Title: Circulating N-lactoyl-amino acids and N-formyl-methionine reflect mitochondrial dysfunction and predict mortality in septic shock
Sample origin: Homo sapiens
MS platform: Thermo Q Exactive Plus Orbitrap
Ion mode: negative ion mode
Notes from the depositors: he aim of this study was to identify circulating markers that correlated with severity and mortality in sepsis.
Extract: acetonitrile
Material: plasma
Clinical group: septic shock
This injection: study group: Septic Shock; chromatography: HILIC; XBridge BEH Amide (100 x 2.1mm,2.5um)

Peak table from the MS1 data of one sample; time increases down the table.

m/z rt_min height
148.052 5.16 8.0e5
95.062 5.16 6.4e5
388.071 5.16 6.2e5
382.183 5.16 5.3e5
159.077 5.16 4.6e5
99.046 5.16 4.5e5
378.151 5.16 4.5e5
388.204 5.16 4.0e5
231.082 5.16 3.8e5
107.035 5.16 3.2e5
270.092 5.16 3.1e5
272.098 5.16 2.8e5
110.045 5.16 2.5e5
205.018 5.16 2.4e5
127.001 5.16 2.1e5
201.038 5.16 2.0e5
153.059 5.16 2.0e5
126.019 5.16 2.0e5
101.021 5.16 1.8e5
83.014 5.18 1.2e6
117.038 5.18 1.1e6
166.062 5.18 1.0e6
227.087 5.18 1.0e6
439.161 5.18 9.7e5
75.000 5.18 8.9e5
183.069 5.18 8.0e5
244.094 5.18 7.2e5
104.035 5.18 6.1e5
153.017 5.18 6.1e5
97.030 5.18 6.0e5
99.009 5.18 5.8e5
115.040 5.18 5.2e5
171.041 5.18 5.1e5
122.045 5.18 5.0e5
225.062 5.18 5.0e5
275.096 5.18 4.6e5
76.040 5.18 4.1e5
195.066 5.18 3.9e5
102.046 5.18 3.7e5
258.135 5.18 3.5e5
246.075 5.18 3.3e5
775.847 5.18 3.1e5
387.166 5.18 3.0e5
229.108 5.18 3.0e5
261.059 5.18 2.9e5
405.177 5.18 2.8e5
120.057 5.18 2.8e5
81.035 5.18 2.7e5
227.079 5.18 2.6e5
267.079 5.18 2.4e5
147.030 5.18 2.2e5
152.056 5.18 2.2e5
370.156 5.18 2.1e5
430.158 5.18 2.1e5
278.118 5.18 1.9e5
190.072 5.18 1.8e5
327.100 5.18 1.6e5
277.087 5.18 1.5e5
496.194 5.18 1.4e5
120.045 5.18 1.4e5
135.082 5.20 8.4e5
135.037 5.20 8.4e5
256.119 5.20 7.9e5
252.074 5.20 7.5e5
223.020 5.20 4.3e5
364.136 5.20 4.2e5
135.040 5.20 4.0e5
288.140 5.20 3.6e5
553.189 5.20 3.4e5
313.068 5.20 3.2e5
77.016 5.20 3.0e5
156.027 5.20 2.8e5
282.084 5.20 2.8e5
389.145 5.20 2.6e5
504.136 5.20 2.5e5
233.078 5.20 2.5e5
559.209 5.20 2.5e5
91.004 5.20 2.4e5
253.093 5.20 2.3e5
94.039 5.20 2.1e5
204.051 5.20 2.1e5
327.081 5.20 1.9e5
171.103 5.20 1.4e5
423.199 5.20 1.3e5
231.124 5.22 6.8e5
282.119 5.22 4.6e5
162.041 5.22 4.4e5
204.088 5.22 3.9e5
117.032 5.22 3.1e5
234.064 5.22 2.8e5
547.169 5.22 2.4e5
112.986 5.22 1.7e5
165.019 5.22 1.7e5
259.119 5.22 1.4e5
217.108 5.23 1.2e6
159.041 5.23 5.4e5
200.068 5.23 5.3e5
377.586 5.23 4.7e5
275.054 5.23 4.0e5
242.078 5.23 1.3e5
